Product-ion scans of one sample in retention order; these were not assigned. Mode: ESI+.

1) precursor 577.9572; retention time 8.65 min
strong (>30%): 568.933 569.435 173.154
medium (5-30%): 569.936 571.409 115.112 117.090 231.194 298.739 571.912 570.436 269.720 233.174 175.134 214.154 289.237 328.264 270.219 174.158 301.214
weak (<5%): 371.235 272.197 463.360 330.244 385.802 356.785 485.339 327.761

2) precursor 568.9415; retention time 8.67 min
strong (>30%): 568.933 173.154 231.194 269.718
medium (5-30%): 298.742 115.112 233.176 243.178 174.158 301.215 214.155 272.200 117.092 185.131 327.759 356.777 299.245 241.203 249.206 261.205 175.133 299.733 301.720 272.698 349.255 308.247 283.262 212.179

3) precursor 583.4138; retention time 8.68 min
strong (>30%): 580.427 580.928 579.923 583.407 581.429
medium (5-30%): 571.914 272.195 571.412 301.216 173.155 115.111 371.238 572.413 117.094 244.168 214.158 272.703 174.155 231.198 243.176 487.313 369.255 569.694 580.521 289.242
weak (<5%): 563.385

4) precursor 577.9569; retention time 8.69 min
strong (>30%): 577.949 568.932 569.436 173.154
medium (5-30%): 569.937 571.409 115.111 269.720 117.091 571.918 231.197 272.199 298.741 175.133 570.438 327.761 233.175 330.238 299.240 243.176 241.202 272.698 249.207
weak (<5%): 572.416 385.803 359.260 291.217 289.238

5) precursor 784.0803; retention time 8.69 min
strong (>30%): 781.096 781.598 780.594 784.069 782.094
medium (5-30%): 173.154 117.088 115.113 491.375 231.193 174.155 175.130 772.597 777.451 470.338 116.110 214.157 261.707 621.100 773.096
weak (<5%): 97.102 316.758 405.773 624.404 473.387 583.395 618.518 774.579

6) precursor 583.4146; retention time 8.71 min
strong (>30%): 580.426 580.929 579.927 583.407 581.426
medium (5-30%): 572.422 571.414 571.917 243.175 301.726 301.219 429.279 272.194 231.198 173.156 371.253 487.328 330.750 273.191 573.918
weak (<5%): 114.137 215.156 283.262 349.267 427.309 564.368 579.090 243.938

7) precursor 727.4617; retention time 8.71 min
strong (>30%): 685.435
medium (5-30%): 686.436 687.448 643.541 640.735 725.529 688.446 169.050
weak (<5%): 203.136 338.111 712.527 306.712 683.279 177.108 123.941 175.139 356.783 620.545 664.448 107.965 115.107 129.989 525.132 680.678 689.464 724.543

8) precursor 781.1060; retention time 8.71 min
strong (>30%): 173.153 117.091 116.080 115.110 772.082 773.085 617.515 233.182
medium (5-30%): 175.132 779.550 778.632 204.154 118.096 201.129 505.331 117.145 779.513 385.817 643.534 683.040 234.157 289.256 778.194 157.099 174.153

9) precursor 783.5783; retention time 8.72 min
strong (>30%): 781.096 783.573 780.593 781.594
medium (5-30%): 173.154 117.091 773.594 780.053 115.111 175.132 617.527
weak (<5%): 680.471 772.578 781.970 233.172 291.218 582.992 298.743 737.513 177.137 718.697 779.613 780.826 185.138 485.353 774.557 780.722

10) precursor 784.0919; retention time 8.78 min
strong (>30%): 781.095 780.593 781.597 782.089
medium (5-30%): 173.153 117.092 115.112 365.135 174.157 231.193 269.719 175.130 774.563 643.528 233.178 289.238 633.474 137.107 290.254 241.145 313.208 411.362 675.470 115.073 203.167 235.193 271.190 366.126

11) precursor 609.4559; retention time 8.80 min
strong (>30%): 609.448 606.467 606.973 607.470
medium (5-30%): 597.956 173.153 269.720 598.453 598.960 600.927 175.132 231.196 313.273 600.439 233.172 298.756 529.430 249.167 270.223 214.020 537.638 214.157 244.836 365.126 606.878 109.106 375.182 386.789

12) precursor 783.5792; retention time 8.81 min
strong (>30%): 781.095 780.595 781.596 783.572
medium (5-30%): 115.112 117.090 173.153 365.139 366.136 233.179 643.521 255.232 509.376 644.530 115.075 234.180 165.927 184.072 330.249 772.080 231.193 766.222
weak (<5%): 313.202 330.729 215.173 507.353 677.523 724.026

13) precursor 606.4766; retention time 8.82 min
strong (>30%): 597.957 598.456 173.154
medium (5-30%): 598.958 600.431 115.112 328.262 175.132 117.088 356.783 298.738 371.238 233.173 289.237 599.458 603.477 231.197 301.224 327.761 529.400 600.939 405.310 604.545 603.521 291.212 599.949 241.199 604.514

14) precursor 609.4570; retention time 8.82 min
strong (>30%): 606.466 606.970 607.470 597.952
medium (5-30%): 598.455 173.154 600.430 598.955 231.198 115.110 600.935 269.717 117.091 174.159 601.439 599.458 369.264 175.131 480.382 203.175 291.215 299.764 272.195 327.773
weak (<5%): 243.178

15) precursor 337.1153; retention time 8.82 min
strong (>30%): 187.210 123.113 208.980 189.135 245.219 335.147 217.081

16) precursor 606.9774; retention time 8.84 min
strong (>30%): 606.970 597.955
medium (5-30%): 598.455 598.961 115.110 173.153 117.091 231.195 600.932 600.433 291.219 601.433 233.177
weak (<5%): 115.079 599.453 356.779 175.134 298.740 598.810 270.223 299.248 269.718 385.808 328.263 272.198 327.761 601.934

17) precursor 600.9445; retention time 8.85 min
strong (>30%): 173.154 598.457 598.959 597.952 233.177 269.720
medium (5-30%): 115.113 231.198 600.936 327.760 299.244 243.176 117.090 307.259 270.222 232.198 298.741 301.216 214.156 241.203 272.196 291.214 356.787 301.714 590.456 309.224 347.277 289.237

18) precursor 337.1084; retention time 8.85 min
strong (>30%): 337.105
medium (5-30%): 137.100 133.086
weak (<5%): 199.028 335.177

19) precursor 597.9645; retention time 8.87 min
strong (>30%): 173.152 231.196 298.739 115.112 272.196 269.721
medium (5-30%): 289.240 175.129 327.766 214.156 299.241 117.091 243.177 328.260 347.280 233.175 185.144 301.220 311.271 134.118 423.344 307.739 234.180 291.216 356.784 330.230 405.316 473.370

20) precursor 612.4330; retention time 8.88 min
strong (>30%): 609.447 609.947 608.946 612.428 610.452
medium (5-30%): 600.932 173.153 600.430 309.282 115.112 330.243 214.153 117.094 601.433 174.164
weak (<5%): 243.172 272.701 487.315 301.723 429.282 314.282 360.755 231.191 559.377 602.436

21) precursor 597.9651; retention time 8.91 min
strong (>30%): 597.956 173.154 272.196
medium (5-30%): 231.196 289.239 269.719 327.756 243.175 233.181 249.201 270.722 115.112 270.221 383.305 309.226 524.407 359.254 405.324 234.179 141.115 261.222 361.878 185.140 238.227 301.222 415.332 272.698 337.266

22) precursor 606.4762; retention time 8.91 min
strong (>30%): 173.154 231.197 233.175 115.112 289.238 214.155 117.091 185.134 272.196 243.177 269.720
medium (5-30%): 175.132 174.155 597.953 291.218 606.473 298.739 159.139 241.200 600.437 270.223 347.282 405.323 598.457 212.178 463.363 261.206 301.223

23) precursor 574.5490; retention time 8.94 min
strong (>30%): 283.264 284.269
medium (5-30%): 227.205 255.230 313.202 182.123 228.205 271.246 309.284 199.149 206.145 196.150 219.105 334.276 504.294 157.082 163.081 366.153 149.132 185.129 269.251 273.188 306.208 338.206 364.773 568.845 572.464 135.112

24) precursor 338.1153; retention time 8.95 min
strong (>30%): 275.235 151.098 313.131 100.970 150.124 249.261 263.125

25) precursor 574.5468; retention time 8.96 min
strong (>30%): 283.264
medium (5-30%): 227.199 255.233 284.266 256.234 558.516 574.540 121.103 319.286 257.237 285.266 437.180 557.519 228.202 241.221 283.314 214.155 231.192 242.212 311.157 391.334 464.292
weak (<5%): 241.198 292.290 395.862 107.085 133.086 413.284

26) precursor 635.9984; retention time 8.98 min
strong (>30%): 635.992 339.287 284.264 633.543
medium (5-30%): 603.543 626.984 117.092 283.264 340.285 627.963 629.441 621.534 617.508 616.916 99.081 271.717 632.575 265.274 631.889 118.093 173.152 327.758 328.267 380.294 536.561 543.403 634.338 269.719

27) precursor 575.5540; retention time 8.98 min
strong (>30%): 283.263
medium (5-30%): 284.266 255.231 557.512 227.199 241.210 186.159 256.238 572.510 214.224 125.095 251.126 293.689 353.217 269.248 270.248 287.227 319.279 406.310 228.206 236.243 296.298 312.304 573.439
weak (<5%): 558.507

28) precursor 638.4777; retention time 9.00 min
strong (>30%): 635.488 635.991 636.492
medium (5-30%): 339.289 626.973 627.474 117.093 627.977 115.112 173.152 603.529 629.451 269.715 289.243 621.574 309.280 340.296 621.538 636.930 272.698 502.372 636.628 301.222 270.231 423.831

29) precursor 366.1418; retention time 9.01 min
strong (>30%): 366.139
medium (5-30%): 243.101 141.114 283.088 147.102 181.051 145.028 244.099

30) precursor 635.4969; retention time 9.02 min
strong (>30%): 635.489
medium (5-30%): 626.976 627.473 627.979 115.113 173.154 283.264 117.090 175.133
weak (<5%): 339.291 628.492 632.575 356.781 629.453 231.198 629.933 633.579 633.537 327.757 429.291 615.558 629.970 630.454 174.158 284.271 232.199 233.179 269.722

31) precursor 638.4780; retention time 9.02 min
strong (>30%): 635.488 635.993 638.469 636.492 626.977
medium (5-30%): 627.474 173.153 233.176 627.980 629.453 115.112 405.322 629.953 117.091 298.739 339.288 231.194 628.487 603.539 359.261 636.599
weak (<5%): 269.720 250.199 347.285 328.277 340.290 630.465 372.246

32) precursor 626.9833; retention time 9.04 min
strong (>30%): 626.974 173.153
medium (5-30%): 233.174 356.780 117.092 231.192 281.246 327.762 298.743 269.726 270.229 301.218 115.112 272.700 583.505 328.265 185.133 443.868 482.362 118.095 309.283 625.422 367.264 307.743 423.851 625.139 214.158 289.227

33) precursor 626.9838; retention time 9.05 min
strong (>30%): 626.976 173.154 269.717 231.192
medium (5-30%): 115.112 298.741 175.131 214.154 233.175 270.224 272.196 327.762 356.780 251.185 301.219 243.179 283.264 117.090 289.238 174.160 590.533 291.230 347.284 612.471 115.082 232.204 393.310 481.393

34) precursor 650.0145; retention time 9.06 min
strong (>30%): 173.157 647.439 337.100 646.972 648.435 640.987 647.476 647.949 647.554 641.496 647.596 264.267 621.408 646.454 121.098 396.261 165.070 201.165 209.087 422.346 482.851 648.481 290.237 380.294 387.234 103.076 155.070 176.138

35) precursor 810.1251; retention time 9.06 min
strong (>30%): 643.532 173.153 226.953 417.307 808.538 756.424 660.519 665.416 495.811 116.119 223.095 233.172 174.162 243.935 365.134 619.434 118.106 135.045 465.345 485.335 534.462 667.381 772.679 808.295 115.073 117.092 176.141 291.220

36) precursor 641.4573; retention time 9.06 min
strong (>30%): 638.470 637.967 638.971
medium (5-30%): 639.471 173.153 629.951 630.454 629.451 115.112 243.172
weak (<5%): 289.233 339.289 174.157 637.544 117.092 359.268 214.154 427.300

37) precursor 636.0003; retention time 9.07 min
strong (>30%): 635.991
medium (5-30%): 626.975 173.153 627.476 117.091 115.112 627.978 231.194 269.721 327.761
weak (<5%): 175.131 629.455 634.472 283.263 233.176 628.482 629.956 291.223 633.542 347.282 174.157 356.783 429.287 289.238 311.224 328.257 427.300

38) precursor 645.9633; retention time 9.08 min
strong (>30%): 642.462 637.443 295.259 282.247 643.542 115.110 123.116 605.479 255.236 280.901 227.131 249.164 251.157 267.233 289.151 133.086 185.156 638.377 111.075 173.146 256.090 281.252 581.892 640.980 233.185 298.746 609.344 637.814

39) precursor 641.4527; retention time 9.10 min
strong (>30%): 638.470 637.967 638.971
medium (5-30%): 641.449 639.469 629.458 629.960 173.156 272.195 330.236
weak (<5%): 630.464 174.156 243.176 301.213 214.152 371.246 289.239 359.763 311.219

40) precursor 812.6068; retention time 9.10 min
strong (>30%): 810.122 810.618 809.619
medium (5-30%): 173.157 175.127 117.092 561.458 589.461 803.447 118.095 135.126 295.114 601.432 284.262 298.746 810.003 810.529 115.112 143.102 184.132 285.911 380.977 396.321 429.279 447.309 808.312 809.210 207.202

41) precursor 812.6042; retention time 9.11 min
strong (>30%): 810.118 809.618 810.616 812.593
medium (5-30%): 173.155 117.090 115.112 283.266 485.344 174.157 617.503 810.723 810.869 810.253 643.524 805.889 115.077 135.102 231.193 806.803 808.983 96.055 264.280 621.927
weak (<5%): 392.967 644.541 808.275 214.156

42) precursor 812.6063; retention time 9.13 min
strong (>30%): 810.115 809.613 810.618
medium (5-30%): 173.154 117.091 115.114 233.177 231.194 801.095 802.103 243.944 643.531 644.542 810.521 387.269 807.130 121.100 176.133 809.933 116.117 801.598
weak (<5%): 175.131 232.200 257.042 284.259 381.318 794.589 803.565

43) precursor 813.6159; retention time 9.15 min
strong (>30%): 812.092 809.612 810.117 810.619 811.109
medium (5-30%): 173.154 117.090 115.111 811.612 175.130 241.204 543.390 231.199 643.531 357.778 383.320 413.320 598.463 602.434 185.132 233.179 255.159
weak (<5%): 170.122 234.177 289.239 336.777 370.250 496.400

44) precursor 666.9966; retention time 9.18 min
strong (>30%): 664.516 665.013 666.990
medium (5-30%): 173.155 656.504 663.554 658.970 663.507 503.322 655.992 297.277 327.760 659.495 664.148 665.405 123.084 219.205 250.206 656.994 177.092 199.163 290.261 241.196 657.833 664.050 115.111 175.132 371.240

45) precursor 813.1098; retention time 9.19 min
strong (>30%): 810.116 809.619 810.620 811.121
medium (5-30%): 173.154 231.194 117.092 115.111 233.180 429.267 802.104 175.131 810.378
weak (<5%): 301.222 145.126 203.170 234.178 589.480 157.122 207.904 811.050 185.138 309.284 387.272 809.541 810.221 174.153 241.201

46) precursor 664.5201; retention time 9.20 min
strong (>30%): 664.511
medium (5-30%): 655.994 173.153 658.471 233.172 656.499 657.012 117.091 297.277 115.114 495.268 299.743 264.271 365.303 496.400 594.307
weak (<5%): 613.966 598.459 657.496 661.449 393.307 661.657 661.841 662.181 193.187 386.316 413.891 454.338

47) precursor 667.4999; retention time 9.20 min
strong (>30%): 664.510 665.514 665.008
medium (5-30%): 656.003 656.495 289.233 657.007 117.090 173.154 243.182 311.299 658.827 447.301 664.140 270.709 291.193 664.603 270.228 292.222 171.135 203.119 330.243 504.370 141.130 207.159 269.725 278.726 115.111

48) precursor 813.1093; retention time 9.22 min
strong (>30%): 809.615 810.119 810.617 811.116
medium (5-30%): 173.152 115.113 117.092 810.757 231.192 802.114 115.075 233.179 369.260 359.258 801.611
weak (<5%): 118.095 560.502 597.457 98.072 785.153 808.966 809.098 811.532 247.100 801.097 804.708 807.950 99.085

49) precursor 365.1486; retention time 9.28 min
strong (>30%): 321.158 279.038 214.960 243.094 107.967 363.228

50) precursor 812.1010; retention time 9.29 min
strong (>30%): 810.117 809.616 812.094
medium (5-30%): 173.154 117.091 115.112 231.197
weak (<5%): 269.712 809.900 371.242 808.703 214.163 115.077 801.605 228.130 808.193 810.321 283.266 445.320 347.277

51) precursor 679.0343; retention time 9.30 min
strong (>30%): 679.028 365.138 337.102 280.261 675.468 677.457
medium (5-30%): 676.486 262.249 676.528 551.328 676.597 615.493 676.668 283.261 552.319 281.264 495.276 133.100 327.761 338.100 663.451 676.441 139.107 231.198 539.406 284.277 319.766 324.311

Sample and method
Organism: Homo sapiens
Mass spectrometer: maXis
Study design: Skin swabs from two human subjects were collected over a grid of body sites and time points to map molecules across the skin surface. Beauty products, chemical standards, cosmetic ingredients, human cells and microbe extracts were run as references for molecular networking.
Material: skin swab
Project: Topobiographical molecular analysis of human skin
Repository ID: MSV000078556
